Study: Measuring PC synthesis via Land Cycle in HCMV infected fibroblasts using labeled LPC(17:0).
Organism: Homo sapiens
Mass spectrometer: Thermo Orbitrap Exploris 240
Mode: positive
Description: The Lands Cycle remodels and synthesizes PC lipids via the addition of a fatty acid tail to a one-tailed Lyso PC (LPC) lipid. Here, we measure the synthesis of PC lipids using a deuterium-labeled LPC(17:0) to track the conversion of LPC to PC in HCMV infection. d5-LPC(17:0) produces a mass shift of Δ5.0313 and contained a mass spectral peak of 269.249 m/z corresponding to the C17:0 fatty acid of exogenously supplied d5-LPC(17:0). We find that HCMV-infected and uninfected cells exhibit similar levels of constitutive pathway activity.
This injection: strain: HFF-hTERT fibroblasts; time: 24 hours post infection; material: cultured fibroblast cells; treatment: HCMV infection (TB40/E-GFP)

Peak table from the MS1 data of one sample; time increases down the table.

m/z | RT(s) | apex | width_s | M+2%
964.583 | 1310 | 6.9e4 | 3 | -
580.406 | 1310 | 6.9e4 | 19 | -
608.437 | 1310 | 6.4e4 | 16 | -
920.556 | 1310 | 6.3e4 | 4 | -
491.309 | 1310 | 5.4e4 | 4 | -
919.714 | 1310 | 5.1e4 | 14 | -
876.530 | 1310 | 5.0e4 | 7 | -
617.384 | 1310 | 4.9e4 | 7 | -
445.233 | 1311 | 2.0e5 | 7 | -
608.385 | 1311 | 1.4e5 | 4 | -
551.371 | 1311 | 1.1e5 | 18 | -
635.465 | 1311 | 9.3e4 | 25 | -
587.366 | 1311 | 9.2e4 | 7 | -
652.411 | 1311 | 8.9e4 | 6 | -
663.496 | 1311 | 6.3e4 | 16 | -
415.152 | 1312 | 1.2e5 | 24 | -
310.009 | 1312 | 7.8e4 | 13 | -
609.881 | 1312 | 4.8e4 | 10 | -
607.434 | 1312 | 1.6e5 | 18 | -
429.240 | 1312 | 1.3e5 | 22 | -
397.141 | 1312 | 1.1e5 | 53 | -
505.199 | 1313 | 9.2e4 | 16 | -
425.136 | 1313 | 6.3e4 | 21 | -
631.393 | 1313 | 4.8e4 | 12 | -
609.379 | 1314 | 5.9e4 | 10 | -
696.438 | 1314 | 5.3e4 | 5 | -
653.406 | 1314 | 5.2e4 | 8 | -
557.348 | 1314 | 4.7e4 | 8 | -
487.188 | 1315 | 7.3e4 | 14 | -
380.134 | 1315 | 5.0e4 | 17 | -
288.922 | 1316 | 9.5e4 | 30 | -
692.835 | 1316 | 8.9e4 | 12 | -
420.885 | 1316 | 7.1e4 | 14 | -
484.275 | 1316 | 7.1e4 | 16 | -
556.860 | 1316 | 6.0e4 | 10 | -
488.872 | 1316 | 5.7e4 | 12 | -
719.853 | 1316 | 5.3e4 | 10 | -
472.902 | 1316 | 5.2e4 | 12 | -
540.890 | 1316 | 4.8e4 | 12 | -
278.245 | 1317 | 2.3e5 | 558 | -
579.402 | 1317 | 1.8e5 | 24 | -
439.188 | 1317 | 9.8e4 | 21 | -
497.382 | 1317 | 9.6e4 | 12 | -
760.822 | 1317 | 7.6e4 | 9 | -
624.847 | 1317 | 6.1e4 | 12 | -
425.174 | 1317 | 5.3e4 | 21 | -
430.914 | 1317 | 3.1e5 | 13 | -
702.863 | 1317 | 1.8e5 | 10 | -
566.889 | 1317 | 1.7e5 | 12 | -
770.851 | 1317 | 1.4e5 | 8 | -
362.926 | 1317 | 1.1e5 | 12 | -
838.837 | 1317 | 1.1e5 | 10 | -
447.904 | 1317 | 5.9e4 | 15 | -
608.877 | 1317 | 5.6e4 | 12 | -
379.131 | 1318 | 2.2e5 | 18 | -
498.901 | 1318 | 2.0e5 | 11 | -
226.951 | 1319 | 3.0e5 | 14 | -
634.876 | 1319 | 1.4e5 | 10 | -
242.925 | 1319 | 5.9e4 | 14 | -
446.888 | 1320 | 5.3e4 | 16 | -
513.843 | 1357 | 3.9e5 | 3 | -
209.117 | 1363 | 1.0e5 | 3 | -
209.117 | 1368 | 1.8e5 | 20 | -
558.473 | 1368 | 1.1e5 | 5 | -
586.505 | 1368 | 8.8e4 | 4 | -
338.342 | 1368 | 4.8e4 | 3 | -
513.843 | 1382 | 5.7e4 | 4 | -
209.117 | 1389 | 8.5e4 | 72 | -
214.918 | 1405 | 7.8e4 | 76 | -
350.892 | 1405 | 8.2e4 | 87 | -
282.905 | 1428 | 6.5e4 | 71 | -
288.922 | 1433 | 1.3e5 | 205 | -
209.117 | 1479 | 1.0e5 | 67 | -
209.117 | 1534 | 7.4e4 | 19 | -
274.274 | 1588 | 1.4e5 | 12 | -
404.207 | 1588 | 1.3e5 | 90 | -
464.264 | 1589 | 5.9e4 | 13 | -
484.269 | 1590 | 2.8e5 | 82 | -
277.180 | 1590 | 7.8e4 | 25 | -
295.190 | 1590 | 6.1e4 | 11 | -
415.211 | 1590 | 4.6e4 | 9 | -
419.243 | 1591 | 7.9e4 | 44 | -
448.269 | 1591 | 7.8e4 | 32 | -
467.262 | 1593 | 7.7e4 | 12 | -
223.064 | 1593 | 5.8e4 | 21 | -
302.305 | 1594 | 7.8e4 | 12 | -
602.447 | 1594 | 6.9e4 | 11 | -
660.353 | 1594 | 6.0e4 | 12 | -
558.421 | 1594 | 6.0e4 | 20 | -
587.456 | 1594 | 5.1e4 | 16 | -
646.473 | 1594 | 5.1e4 | 9 | -
521.327 | 1594 | 4.6e4 | 10 | -
209.117 | 1594 | 3.0e5 | 21 | -
572.437 | 1594 | 1.7e5 | 16 | -
720.410 | 1594 | 6.8e4 | 10 | -
725.365 | 1594 | 6.0e4 | 12 | -
848.514 | 1594 | 5.8e4 | 13 | -
661.492 | 1594 | 5.2e4 | 12 | -
418.259 | 1595 | 3.5e5 | 28 | -
478.316 | 1595 | 3.2e5 | 32 | -
704.515 | 1595 | 1.0e5 | 9 | -
502.353 | 1595 | 9.8e4 | 31 | -
531.272 | 1595 | 9.5e4 | 15 | -
309.206 | 1595 | 7.1e4 | 9 | -
936.566 | 1595 | 4.9e4 | 8 | -
423.214 | 1596 | 2.5e5 | 81 | -
431.243 | 1596 | 4.9e4 | 14 | -
616.463 | 1597 | 1.7e5 | 16 | -
660.489 | 1597 | 1.2e5 | 14 | -
251.164 | 1597 | 8.7e4 | 30 | -
514.395 | 1597 | 6.1e4 | 25 | -
892.540 | 1597 | 4.6e4 | 13 | -
471.214 | 1598 | 1.4e5 | 21 | -
221.117 | 1598 | 9.2e4 | 21 | -
453.225 | 1598 | 9.0e4 | 18 | -
804.488 | 1598 | 6.9e4 | 11 | -
573.440 | 1598 | 5.8e4 | 13 | -
249.185 | 1598 | 4.9e4 | 13 | -
483.272 | 1599 | 2.0e5 | 39 | -
484.384 | 1599 | 1.2e5 | 21 | -
371.163 | 1599 | 7.8e4 | 12 | -
550.353 | 1599 | 7.5e4 | 18 | -
466.259 | 1599 | 2.3e5 | 22 | -
702.399 | 1599 | 1.4e5 | 13 | -
528.410 | 1599 | 1.3e5 | 19 | -
718.530 | 1599 | 7.4e4 | 14 | -
562.410 | 1599 | 6.7e4 | 23 | -
617.466 | 1599 | 5.7e4 | 21 | -
610.410 | 1599 | 5.6e4 | 13 | -
643.345 | 1599 | 5.5e4 | 13 | -
760.462 | 1599 | 5.5e4 | 13 | -
573.358 | 1599 | 5.0e4 | 14 | -
716.436 | 1599 | 4.9e4 | 9 | -
526.316 | 1600 | 1.5e5 | 22 | -
674.504 | 1600 | 1.2e5 | 16 | -
574.316 | 1600 | 8.6e4 | 10 | -
440.358 | 1600 | 8.4e4 | 19 | -
722.504 | 1600 | 6.1e4 | 6 | -
327.078 | 1600 | 5.9e4 | 23 | -
385.178 | 1600 | 5.6e4 | 10 | -
630.478 | 1601 | 1.7e5 | 15 | -
642.342 | 1602 | 1.3e5 | 13 | -
399.251 | 1602 | 1.2e5 | 15 | -
703.403 | 1602 | 6.1e4 | 8 | -
634.452 | 1602 | 5.0e4 | 10 | -
586.452 | 1603 | 1.8e5 | 16 | -
403.233 | 1603 | 1.1e5 | 18 | -
396.332 | 1603 | 8.1e4 | 11 | -
556.442 | 1603 | 6.9e4 | 22 | -
908.550 | 1603 | 6.8e4 | 9 | -
504.353 | 1603 | 6.6e4 | 16 | -
299.062 | 1603 | 6.5e4 | 27 | -
330.337 | 1603 | 5.8e4 | 16 | -
590.426 | 1603 | 5.2e4 | 10 | -
210.121 | 1603 | 4.6e4 | 79 | -
542.426 | 1604 | 1.6e5 | 21 | -
498.400 | 1604 | 1.3e5 | 20 | -
762.457 | 1604 | 8.6e4 | 12 | -
414.264 | 1604 | 8.2e4 | 14 | -
707.355 | 1604 | 7.4e4 | 8 | -
952.577 | 1604 | 6.4e4 | 8 | -
349.295 | 1604 | 6.4e4 | 16 | -
767.412 | 1604 | 6.4e4 | 9 | -
996.603 | 1604 | 5.9e4 | 7 | -
688.520 | 1604 | 5.7e4 | 8 | -
644.494 | 1604 | 5.7e4 | 15 | -
678.478 | 1604 | 5.7e4 | 10 | -
335.279 | 1604 | 5.2e4 | 16 | -
424.363 | 1604 | 5.0e4 | 16 | -
746.561 | 1604 | 4.7e4 | 7 | -
454.374 | 1604 | 1.1e5 | 20 | -
402.208 | 1604 | 5.4e4 | 35 | -
258.270 | 1605 | 1.2e5 | 6 | -
658.510 | 1605 | 1.1e5 | 14 | -
600.468 | 1605 | 7.6e4 | 16 | -
371.101 | 1605 | 7.2e4 | 26 | -
358.368 | 1606 | 1.6e5 | 15 | -
425.215 | 1606 | 1.3e5 | 12 | -
519.261 | 1606 | 8.7e4 | 12 | -
492.324 | 1606 | 8.7e4 | 13 | -
864.524 | 1606 | 7.6e4 | 7 | -
468.389 | 1606 | 7.3e4 | 12 | -
490.316 | 1606 | 6.1e4 | 11 | -
702.536 | 1606 | 6.1e4 | 12 | -
909.553 | 1606 | 5.2e4 | 9 | -
497.279 | 1607 | 1.2e5 | 10 | -
512.416 | 1607 | 9.0e4 | 14 | -
410.348 | 1607 | 8.5e4 | 17 | -
419.234 | 1607 | 6.2e4 | 8 | -
363.172 | 1607 | 4.9e4 | 12 | -
475.297 | 1608 | 2.1e5 | 11 | -
820.498 | 1608 | 5.8e4 | 8 | -
570.457 | 1608 | 1.6e5 | 15 | -
614.483 | 1608 | 1.3e5 | 14 | -
568.363 | 1608 | 7.9e4 | 81 | -
671.531 | 1608 | 6.0e4 | 6 | -
359.371 | 1608 | 4.9e4 | 16 | -
576.417 | 1608 | 4.8e4 | 11 | -
251.047 | 1609 | 1.2e5 | 17 | -
366.321 | 1609 | 4.6e4 | 14 | -
500.394 | 1610 | 2.4e5 | 15 | -
420.219 | 1610 | 5.3e4 | 21 | -
482.405 | 1611 | 1.4e5 | 13 | -
430.389 | 1611 | 7.7e4 | 12 | -
526.431 | 1612 | 1.5e5 | 13 | -
540.447 | 1612 | 1.3e5 | 12 | -
584.473 | 1612 | 1.2e5 | 12 | -
438.379 | 1612 | 1.0e5 | 16 | -
672.525 | 1612 | 7.4e4 | 8 | -
436.269 | 1613 | 3.2e5 | 90 | -
628.499 | 1613 | 9.5e4 | 15 | -
228.232 | 1613 | 7.2e4 | 12 | -
209.117 | 1613 | 2.9e5 | 49 | -
496.421 | 1614 | 9.2e4 | 13 | -
363.157 | 1614 | 8.1e4 | 83 | -
396.347 | 1614 | 6.5e4 | 21 | -
622.515 | 1616 | 1.0e5 | 6 | -
520.363 | 1617 | 7.4e4 | 72 | -
409.162 | 1617 | 5.6e4 | 65 | -
394.353 | 1617 | 5.1e4 | 12 | -
637.468 | 1618 | 7.6e4 | 5 | -
700.252 | 1618 | 4.9e4 | 51 | -
615.455 | 1618 | 4.7e4 | 4 | -
376.212 | 1619 | 3.9e5 | 93 | -
258.270 | 1619 | 1.9e5 | 18 | -
372.347 | 1619 | 6.7e4 | 12 | -
398.363 | 1620 | 4.2e5 | 17 | -
282.279 | 1620 | 1.0e5 | 20 | -
452.394 | 1620 | 8.2e4 | 16 | -
628.194 | 1620 | 5.8e4 | 8 | -
331.284 | 1620 | 4.9e4 | 13 | -
593.442 | 1621 | 5.6e4 | 4 | -
497.382 | 1621 | 5.3e4 | 32 | -
270.279 | 1622 | 6.6e4 | 15 | -
257.261 | 1622 | 6.3e4 | 22 | -
278.245 | 1622 | 5.5e5 | 17 | -
353.266 | 1622 | 2.1e5 | 15 | -
381.167 | 1622 | 1.7e5 | 80 | -
286.301 | 1622 | 1.6e5 | 7 | -
313.274 | 1622 | 1.4e5 | 17 | -
511.520 | 1622 | 1.3e5 | 14 | -
283.263 | 1622 | 5.0e4 | 15 | -
408.368 | 1622 | 5.0e4 | 17 | -
420.345 | 1623 | 1.3e5 | 15 | -
380.352 | 1623 | 1.2e5 | 16 | -
539.551 | 1624 | 1.4e5 | 7 | -
835.238 | 1625 | 4.7e4 | 16 | -
702.213 | 1629 | 9.2e4 | 5 | 32
568.585 | 1629 | 5.3e4 | 14 | -
427.284 | 1629 | 5.0e4 | 13 | -
906.258 | 1630 | 4.7e4 | 30 | -
460.306 | 1630 | 4.7e4 | 30 | -
286.301 | 1631 | 2.5e5 | 14 | -
397.331 | 1631 | 1.1e5 | 53 | -
306.277 | 1632 | 5.1e5 | 15 | -
483.347 | 1632 | 1.6e5 | 11 | -
400.181 | 1632 | 1.2e5 | 74 | -
437.324 | 1632 | 6.6e4 | 12 | -
359.316 | 1633 | 1.5e5 | 12 | -
341.305 | 1634 | 2.6e5 | 10 | -
381.298 | 1635 | 3.5e5 | 12 | -
567.582 | 1635 | 1.0e5 | 10 | -
485.273 | 1635 | 8.4e4 | 84 | -
394.222 | 1636 | 4.0e5 | 95 | -
642.566 | 1636 | 9.5e4 | 32 | -
363.253 | 1636 | 7.3e4 | 15 | -
342.308 | 1636 | 5.9e4 | 11 | -
310.310 | 1637 | 8.0e4 | 15 | -
776.231 | 1640 | 8.8e4 | 4 | 51
427.173 | 1641 | 7.8e4 | 40 | -
490.228 | 1643 | 7.6e4 | 63 | -
336.326 | 1643 | 5.0e4 | 11 | -
563.428 | 1644 | 6.0e4 | 34 | -
258.270 | 1645 | 5.8e4 | 9 | -
279.159 | 1646 | 5.3e5 | 13 | -
371.316 | 1646 | 2.3e5 | 12 | -
490.389 | 1646 | 1.9e5 | 13 | -
435.322 | 1646 | 1.9e5 | 12 | -
558.473 | 1646 | 1.3e5 | 52 | -
464.373 | 1647 | 2.3e5 | 16 | -
489.225 | 1647 | 2.2e5 | 84 | -
415.273 | 1647 | 1.4e5 | 13 | -
377.215 | 1647 | 1.1e5 | 54 | -
261.148 | 1647 | 7.8e4 | 13 | -
474.379 | 1647 | 6.3e4 | 9 | -
397.291 | 1647 | 5.9e4 | 27 | -
441.225 | 1648 | 3.4e5 | 86 | -
393.297 | 1648 | 5.2e4 | 12 | -
399.178 | 1649 | 4.7e5 | 81 | -
425.362 | 1649 | 6.7e4 | 20 | -
803.542 | 1650 | 3.4e5 | 9 | 15
798.587 | 1650 | 7.1e4 | 10 | -
480.396 | 1650 | 5.2e4 | 12 | -
393.291 | 1650 | 2.4e5 | 13 | -
429.240 | 1650 | 2.1e5 | 13 | -
280.162 | 1650 | 9.4e4 | 14 | -
422.217 | 1650 | 6.9e4 | 62 | -
465.355 | 1650 | 6.3e4 | 8 | -
372.319 | 1650 | 6.2e4 | 10 | -
382.171 | 1650 | 5.6e4 | 30 | -
531.445 | 1650 | 5.5e4 | 24 | -
436.325 | 1650 | 4.8e4 | 12 | -
472.436 | 1651 | 8.9e4 | 9 | -
469.220 | 1651 | 6.8e4 | 55 | -
591.459 | 1651 | 4.7e4 | 46 | -
312.326 | 1652 | 2.8e5 | 11 | -
209.117 | 1652 | 2.6e5 | 3 | -
934.639 | 1653 | 1.3e5 | 4 | 27
395.226 | 1653 | 9.5e4 | 89 | -
405.210 | 1653 | 5.4e4 | 17 | -
459.201 | 1653 | 4.6e4 | 10 | -
360.324 | 1654 | 2.8e5 | 8 | -
439.462 | 1654 | 1.5e5 | 8 | -
530.441 | 1654 | 1.3e5 | 44 | -
321.315 | 1654 | 1.0e5 | 8 | -
850.250 | 1654 | 8.7e4 | 4 | 58
546.488 | 1655 | 7.2e4 | 7 | -
489.313 | 1656 | 2.8e5 | 8 | 6
425.174 | 1656 | 5.8e4 | 60 | -
209.117 | 1657 | 2.6e5 | 7 | -
614.535 | 1657 | 1.1e5 | 44 | -
590.433 | 1657 | 9.1e4 | 7 | -
670.598 | 1657 | 4.9e4 | 18 | -
366.373 | 1660 | 3.2e5 | 10 | -
535.397 | 1662 | 7.6e4 | 40 | -
506.420 | 1662 | 6.0e4 | 19 | -
419.316 | 1663 | 4.4e5 | 13 | -
209.117 | 1663 | 2.2e5 | 15 | -
520.436 | 1664 | 2.3e5 | 12 | 10
441.298 | 1664 | 2.2e5 | 15 | -
369.300 | 1664 | 1.5e5 | 22 | -
502.410 | 1666 | 5.2e5 | 11 | 5
586.504 | 1666 | 2.6e5 | 12 | 9
341.269 | 1666 | 1.2e5 | 11 | -
507.366 | 1667 | 2.6e5 | 11 | 5
513.843 | 1675 | 1.4e5 | 7 | -
209.117 | 1725 | 6.2e4 | 22 | -
209.117 | 1739 | 6.5e4 | 15 | -
